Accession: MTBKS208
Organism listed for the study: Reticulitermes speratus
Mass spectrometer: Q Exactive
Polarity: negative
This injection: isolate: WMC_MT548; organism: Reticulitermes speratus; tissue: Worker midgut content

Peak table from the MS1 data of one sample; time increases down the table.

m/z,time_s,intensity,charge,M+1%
508.7979,154,4.5e4,-,-
566.7714,154,4.2e4,-,-
521.8122,154,4.1e4,-,-
324.8819,154,4.0e4,-,-
379.9356,154,3.8e4,-,-
365.9109,154,3.4e4,-,-
439.8146,154,3.4e4,-,-
458.8594,154,3.3e4,-,-
275.8793,156,3.6e4,-,-
485.8386,156,3.4e4,-,-
523.7739,156,3.4e4,-,-
321.8715,156,2.9e4,-,-
371.8491,156,2.6e4,-,-
404.8459,156,2.4e4,-,-
455.8620,158,3.6e4,-,-
310.8575,158,2.4e4,-,-
517.8318,158,2.3e4,-,-
425.8628,158,2.3e4,-,-
344.0316,158,2.0e4,-,-
297.9587,158,1.6e4,-,-
475.8483,160,2.7e4,-,-
356.8300,163,4.2e4,-,-
459.8742,163,4.2e4,-,-
424.8176,165,3.3e4,-,-
396.8901,165,2.8e4,-,-
358.9875,165,2.1e4,-,-
290.0096,165,2.0e4,-,-
462.8787,165,1.8e4,-,-
449.8627,165,1.7e4,-,-
334.9491,165,1.7e4,-,-
476.8479,165,1.6e4,-,-
265.8507,165,1.6e4,-,-
389.9077,165,1.6e4,-,-
261.0671,165,1.5e4,-,-
416.8577,165,1.5e4,-,-
224.9646,168,4.4e4,-,-
439.8876,168,4.3e4,-,-
337.9162,168,4.0e4,-,-
359.8979,168,3.6e4,-,-
384.8574,168,2.7e4,-,-
241.0113,168,2.6e4,-,-
221.9877,168,2.5e4,-,-
351.9040,168,2.5e4,-,-
307.8900,168,2.2e4,-,-
321.9203,168,2.1e4,-,-
359.9734,168,2.0e4,-,-
284.9499,168,1.9e4,-,-
396.0451,168,1.9e4,-,-
249.9834,168,1.9e4,-,-
379.1369,168,1.8e4,-,-
317.8794,168,1.8e4,-,-
364.8744,168,1.7e4,-,-
280.9826,168,1.7e4,-,-
327.8867,168,1.7e4,-,-
260.9829,168,1.6e4,-,-
230.9856,168,1.3e4,-,-
376.8903,170,4.1e4,-,-
360.8805,170,2.7e4,-,-
475.8078,170,2.7e4,-,-
305.8847,170,2.2e4,-,-
295.9136,170,1.6e4,-,-
290.0204,170,1.4e4,-,-
378.9072,172,4.2e4,-,-
419.8534,172,2.4e4,-,-
549.8080,172,2.2e4,-,-
270.0310,172,2.1e4,-,-
479.8019,172,1.5e4,-,-
369.8876,172,1.5e4,-,-
402.9377,172,1.3e4,-,-
293.9073,172,1.3e4,-,-
589.7605,173,1.7e4,-,-
478.8462,173,1.6e4,-,-
408.8798,173,1.6e4,-,-
355.0284,175,3.7e4,-,-
430.9206,175,1.9e4,-,-
317.9169,175,1.6e4,-,-
237.8970,175,1.5e4,-,-
489.8270,177,2.1e4,-,-
457.8784,177,1.9e4,-,-
505.8287,177,1.8e4,-,-
229.8736,180,3.4e4,-,-
280.9671,180,2.7e4,-,-
389.9079,180,1.8e4,-,-
248.9810,182,3.5e4,-,-
421.8414,182,2.3e4,-,-
238.9565,184,4.1e4,-,-
262.0147,184,2.2e4,-,-
521.2123,184,1.5e4,-,-
435.8555,184,1.5e4,-,-
283.9098,185,2.7e4,-,-
494.8206,185,1.9e4,-,-
572.7888,185,1.5e4,-,-
533.8058,187,1.9e4,-,-
292.9673,187,1.6e4,-,-
232.8970,187,1.3e4,-,-
338.9157,188,4.2e4,-,-
257.9593,188,3.2e4,-,-
501.8574,188,2.6e4,-,-
377.9085,188,1.6e4,-,-
393.8925,188,1.6e4,-,-
